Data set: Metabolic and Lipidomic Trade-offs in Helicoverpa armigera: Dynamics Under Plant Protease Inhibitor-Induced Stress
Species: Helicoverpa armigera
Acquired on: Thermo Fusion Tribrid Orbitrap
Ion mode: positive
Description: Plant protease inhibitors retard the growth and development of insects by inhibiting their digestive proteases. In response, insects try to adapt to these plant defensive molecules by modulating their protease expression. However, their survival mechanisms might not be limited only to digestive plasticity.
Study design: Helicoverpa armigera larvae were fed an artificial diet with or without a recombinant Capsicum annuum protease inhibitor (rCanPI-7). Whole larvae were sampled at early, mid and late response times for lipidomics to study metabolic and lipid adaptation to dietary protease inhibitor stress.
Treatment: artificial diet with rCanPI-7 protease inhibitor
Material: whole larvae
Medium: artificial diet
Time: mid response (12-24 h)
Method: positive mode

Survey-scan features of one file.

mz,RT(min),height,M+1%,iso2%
830.549,6.55,3.0e5,56,-
537.388,6.58,4.1e5,33,7
581.335,6.58,2.1e5,35,12
560.464,6.58,1.6e5,33,-
553.362,6.58,8.9e4,33,-
226.950,6.58,7.9e4,-,-
420.882,6.58,7.9e4,-,-
559.444,6.58,6.7e4,34,-
488.869,6.58,6.4e4,-,-
634.872,6.58,6.0e4,-,-
588.437,6.58,5.8e4,-,-
587.416,6.58,4.2e4,-,-
702.859,6.58,4.1e4,-,-
543.379,6.61,7.1e5,33,5
413.317,6.61,2.8e5,30,-
328.319,6.61,2.1e5,22,-
325.308,6.61,1.5e5,22,-
525.369,6.61,6.8e4,28,-
637.302,6.61,5.2e4,41,-
654.328,6.61,5.0e4,38,-
486.355,6.64,6.8e4,37,-
430.911,6.67,1.8e5,-,-
566.885,6.67,8.8e4,-,-
498.898,6.67,8.5e4,-,-
351.323,6.67,6.9e4,30,-
293.245,6.67,6.1e4,-,-
334.308,6.67,5.6e4,-,-
624.843,6.67,4.5e4,-,-
571.370,6.76,8.0e4,-,-
565.289,6.76,6.4e4,-,-
715.241,6.76,5.8e4,-,-
572.391,6.79,1.7e5,36,-
647.253,6.79,1.5e5,27,-
685.461,6.79,1.1e5,52,-
381.333,6.79,7.1e4,-,-
687.476,6.82,1.7e5,44,-
579.266,6.82,1.1e5,37,-
478.407,6.82,6.0e4,-,-
904.523,6.82,5.5e4,-,-
613.440,6.85,1.1e6,37,-
836.536,6.85,7.4e5,50,-
573.448,6.85,6.9e5,42,-
415.339,6.85,5.8e5,26,-
591.458,6.85,4.3e5,39,-
450.376,6.85,4.2e5,26,-
834.520,6.85,3.1e5,51,-
471.305,6.85,2.4e5,24,-
511.279,6.85,2.4e5,29,-
433.349,6.85,2.1e5,22,-
689.492,6.85,1.7e5,47,-
523.356,6.85,1.6e5,21,-
680.505,6.85,1.6e5,54,-
642.297,6.85,1.4e5,35,-
636.515,6.85,1.2e5,-,-
852.531,6.85,9.9e4,47,-
1044.650,6.85,9.5e4,70,-
642.490,6.85,7.2e4,-,-
545.338,6.85,7.1e4,-,-
595.490,6.85,5.5e4,-,-
521.378,6.85,5.1e4,-,-
682.541,6.85,5.1e4,-,-
470.381,6.85,5.1e4,-,-
640.474,6.85,4.6e4,-,-
547.239,6.85,4.1e4,-,-
608.485,6.88,1.1e6,40,6
812.538,6.88,9.4e5,52,-
384.345,6.88,5.1e5,-,-
635.422,6.88,3.9e5,37,-
747.485,6.88,2.9e5,54,-
682.521,6.88,2.8e5,41,-
685.511,6.88,2.7e5,48,-
523.318,6.88,2.6e5,26,-
396.344,6.88,1.9e5,-,-
440.308,6.88,1.9e5,21,-
1022.668,6.88,1.8e5,45,-
284.293,6.88,1.7e5,24,-
631.451,6.88,1.5e5,44,-
626.496,6.88,1.4e5,45,-
772.508,6.88,1.4e5,56,-
544.417,6.88,1.3e5,30,-
727.519,6.88,1.2e5,48,-
542.318,6.88,1.1e5,-,-
687.528,6.88,1.1e5,33,-
628.511,6.88,1.1e5,42,-
522.352,6.88,1.1e5,-,-
571.355,6.88,1.1e5,-,-
373.230,6.88,9.9e4,-,-
637.439,6.88,9.4e4,37,-
311.183,6.88,8.7e4,-,-
518.401,6.88,7.3e4,-,-
418.326,6.88,6.6e4,-,-
379.245,6.88,6.6e4,-,-
647.445,6.88,6.1e4,-,-
635.496,6.88,5.8e4,-,-
657.404,6.88,5.4e4,-,-
339.152,6.88,5.4e4,-,-
749.502,6.88,5.4e4,-,-
653.433,6.88,5.4e4,-,-
782.564,6.88,5.0e4,60,-
567.416,6.88,4.8e4,52,-
627.419,6.88,4.7e4,-,-
622.463,6.88,4.6e4,-,-
492.362,6.88,4.5e4,-,-
555.437,6.88,4.1e4,-,-
725.503,6.91,7.3e5,48,-
923.499,6.91,3.9e5,52,-
549.373,6.91,2.2e5,34,-
557.453,6.91,1.9e5,35,-
940.526,6.91,1.4e5,52,-
629.474,6.91,1.4e5,45,-
945.481,6.91,1.1e5,47,-
478.383,6.91,8.9e4,-,-
770.492,6.91,7.5e4,-,-
967.463,6.91,7.1e4,47,-
611.463,6.91,7.0e4,48,-
537.295,6.91,6.9e4,32,-
794.490,6.91,6.5e4,45,-
482.417,6.91,6.4e4,-,-
989.444,6.91,5.1e4,-,-
306.850,6.91,5.1e4,-,-
816.473,6.91,4.5e4,-,-
560.427,6.91,4.2e4,-,-
428.382,6.94,8.9e4,26,-
669.466,6.94,8.6e4,55,-
645.468,6.94,4.4e4,-,-
500.464,6.97,3.2e5,36,-
556.856,6.97,5.3e4,-,-
312.324,6.97,5.0e4,-,-
328.832,6.97,4.6e4,-,-
426.464,7.00,1.2e5,24,-
662.495,7.00,8.1e4,-,-
356.313,7.00,6.0e4,-,-
786.523,7.00,5.6e4,68,-
505.323,7.00,5.5e4,-,-
385.348,7.03,1.4e5,-,-
510.352,7.03,8.1e4,41,-
488.370,7.03,7.0e4,-,-
552.399,7.06,5.7e5,33,-
654.490,7.06,1.6e5,44,-
651.490,7.09,1.6e5,46,-
703.504,7.09,5.8e4,-,-
878.573,7.09,5.3e4,78,-
544.360,7.12,1.5e5,39,-
768.513,7.12,4.2e4,-,-
549.315,7.16,3.9e5,42,-
574.381,7.16,3.8e5,38,-
405.331,7.16,2.2e5,17,-
365.339,7.16,2.1e5,26,-
719.514,7.16,2.0e5,40,-
310.308,7.16,2.0e5,22,-
697.532,7.16,1.9e5,38,-
855.642,7.16,1.7e5,47,-
638.495,7.16,1.6e5,-,-
741.495,7.16,1.3e5,-,-
673.473,7.16,1.3e5,52,-
965.642,7.16,1.1e5,-,-
365.103,7.16,1.1e5,-,-
329.318,7.16,1.1e5,-,-
434.346,7.16,1.1e5,-,-
407.364,7.16,1.1e5,34,-
301.250,7.16,1.0e5,-,-
906.539,7.16,9.7e4,-,-
422.300,7.16,9.4e4,-,-
578.414,7.16,8.6e4,-,-
819.578,7.16,8.6e4,-,-
425.375,7.16,8.2e4,-,-
554.511,7.16,7.6e4,-,-
962.627,7.16,7.3e4,58,-
565.289,7.16,6.8e4,-,-
544.334,7.16,6.6e4,-,-
517.470,7.16,6.2e4,-,-
607.452,7.16,6.1e4,-,-
796.506,7.16,5.9e4,63,-
465.367,7.16,5.8e4,-,-
736.487,7.16,5.3e4,-,-
759.498,7.16,5.3e4,-,-
456.456,7.16,5.1e4,-,-
600.396,7.16,4.8e4,-,-
639.453,7.16,4.7e4,-,-
675.489,7.16,4.7e4,-,-
667.450,7.16,4.7e4,-,-
643.451,7.16,4.6e4,-,-
587.425,7.16,4.5e4,-,-
788.503,7.16,4.5e4,-,-
419.348,7.16,4.4e4,-,-
854.526,7.16,4.3e4,-,-
374.339,7.19,8.8e5,30,-
796.544,7.19,8.0e5,49,-
462.391,7.19,7.3e5,34,-
624.480,7.19,6.9e5,43,8
629.435,7.19,5.1e5,38,-
507.302,7.19,4.1e5,35,-
818.526,7.19,3.3e5,53,-
461.371,7.19,2.8e5,32,-
617.472,7.19,2.8e5,40,-
271.240,7.19,2.5e5,21,-
577.479,7.19,2.3e5,38,-
257.225,7.19,2.3e5,-,-
299.271,7.19,2.2e5,28,-
633.466,7.19,2.1e5,40,-
